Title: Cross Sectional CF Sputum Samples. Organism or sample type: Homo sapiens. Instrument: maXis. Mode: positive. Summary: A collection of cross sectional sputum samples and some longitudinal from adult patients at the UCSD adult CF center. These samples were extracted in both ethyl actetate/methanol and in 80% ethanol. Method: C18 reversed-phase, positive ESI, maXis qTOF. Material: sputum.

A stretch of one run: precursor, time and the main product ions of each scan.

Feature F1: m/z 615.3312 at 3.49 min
129.108 ... 305
130.054 ... 330
147.078 ... 761
159.090 ... 450
173.127 ... 939
201.124 ... 654
216.098 ... 247
234.108 ... 1000
235.106 ... 489
284.155 ... 250
315.184 ... 308
316.189 ... 368
356.104 ... 247
373.133 ... 431
387.213 ... 247
430.229 ... 245
482.260 ... 283
610.351 ... 302

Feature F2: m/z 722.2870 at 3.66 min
133.064 ... 380
136.062 ... 126
203.096 ... 194
213.121 ... 136
229.174 ... 142
248.082 ... 224
258.104 ... 200
264.169 ... 130
285.168 ... 126
311.125 ... 132
344.290 ... 154
372.098 ... 1000
372.147 ... 210
374.169 ... 170
392.172 ... 192
411.154 ... 128
481.295 ... 142
564.379 ... 136

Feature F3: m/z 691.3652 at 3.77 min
84.048 ... 87
120.963 ... 87
173.127 ... 88
187.108 ... 281
216.091 ... 93
224.136 ... 84
229.117 ... 231
244.132 ... 136
253.985 ... 89
286.177 ... 101
342.201 ... 1000
350.169 ... 284
480.057 ... 92
505.266 ... 245
506.270 ... 95
569.172 ... 87
689.128 ... 102
689.394 ... 88

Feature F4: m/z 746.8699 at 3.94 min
83.049 ... 300
86.100 ... 313
159.094 ... 558
188.067 ... 650
201.122 ... 387
205.098 ... 1000
226.111 ... 300
230.113 ... 295
308.218 ... 300
391.137 ... 295
464.244 ... 323
508.014 ... 313
558.739 ... 323
573.412 ... 295
591.420 ... 364
592.423 ... 696
593.410 ... 300
612.419 ... 309

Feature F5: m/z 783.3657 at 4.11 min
183.146 ... 566
188.073 ... 211
201.126 ... 223
205.103 ... 365
211.144 ... 404
279.128 ... 211
282.167 ... 208
334.876 ... 217
351.125 ... 367
369.141 ... 1000
415.234 ... 864
416.235 ... 464
466.188 ... 515
467.194 ... 292
551.286 ... 328
580.284 ... 349
628.298 ... 265
642.312 ... 241

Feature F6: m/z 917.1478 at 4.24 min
136.064 ... 644
204.085 ... 624
234.105 ... 1000
286.176 ... 574
292.101 ... 624
366.152 ... 604
471.232 ... 664
584.988 ... 594
610.332 ... 604
657.219 ... 664
711.272 ... 594
715.348 ... 673
735.098 ... 664
740.898 ... 673
755.093 ... 644
774.405 ... 584
842.263 ... 564
917.140 ... 733

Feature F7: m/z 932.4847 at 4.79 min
126.056 ... 146
136.059 ... 129
168.069 ... 308
182.075 ... 138
184.151 ... 150
204.089 ... 198
213.153 ... 136
275.090 ... 153
373.161 ... 134
381.817 ... 184
447.257 ... 150
459.242 ... 155
510.167 ... 138
541.836 ... 157
597.041 ... 138
656.848 ... 131
682.346 ... 157
932.484 ... 1000

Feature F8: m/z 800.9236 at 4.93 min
86.094 ... 111
196.856 ... 96
200.135 ... 119
201.126 ... 124
229.155 ... 1000
230.159 ... 150
244.122 ... 101
279.138 ... 109
287.159 ... 101
316.149 ... 113
328.133 ... 190
329.246 ... 103
458.241 ... 190
486.234 ... 386
487.244 ... 126
607.780 ... 106
668.363 ... 165
743.878 ... 128

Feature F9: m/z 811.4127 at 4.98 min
101.080 ... 145
135.004 ... 158
173.092 ... 145
229.154 ... 1000
230.163 ... 404
232.153 ... 142
245.179 ... 158
373.146 ... 154
499.274 ... 158
509.215 ... 140
553.863 ... 142
605.111 ... 154
640.786 ... 145
694.846 ... 154
697.839 ... 197
808.400 ... 209
808.912 ... 346
811.408 ... 424

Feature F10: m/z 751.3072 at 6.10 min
115.038 ... 63
121.103 ... 63
173.090 ... 64
215.160 ... 62
227.176 ... 60
250.172 ... 73
289.139 ... 60
314.162 ... 60
335.272 ... 64
336.223 ... 68
337.107 ... 103
393.303 ... 59
410.373 ... 61
435.272 ... 72
437.194 ... 1000
438.197 ... 106
439.198 ... 101
483.889 ... 76

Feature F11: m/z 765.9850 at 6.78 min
104.107 ... 185
116.918 ... 73
184.073 ... 143
308.291 ... 74
429.354 ... 86
459.245 ... 195
496.345 ... 146
497.331 ... 71
510.347 ... 70
517.295 ... 94
518.320 ... 1000
519.321 ... 255
520.333 ... 147
534.308 ... 71
576.290 ... 76
631.221 ... 71
697.193 ... 78
729.407 ... 74

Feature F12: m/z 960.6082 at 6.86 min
142.026 ... 105
184.070 ... 169
319.153 ... 101
339.290 ... 356
419.236 ... 109
420.260 ... 99
439.296 ... 99
460.256 ... 114
462.303 ... 426
462.348 ... 121
480.309 ... 1000
481.312 ... 420
482.265 ... 104
482.308 ... 165
518.314 ... 163
523.365 ... 192
524.270 ... 484
788.615 ... 105
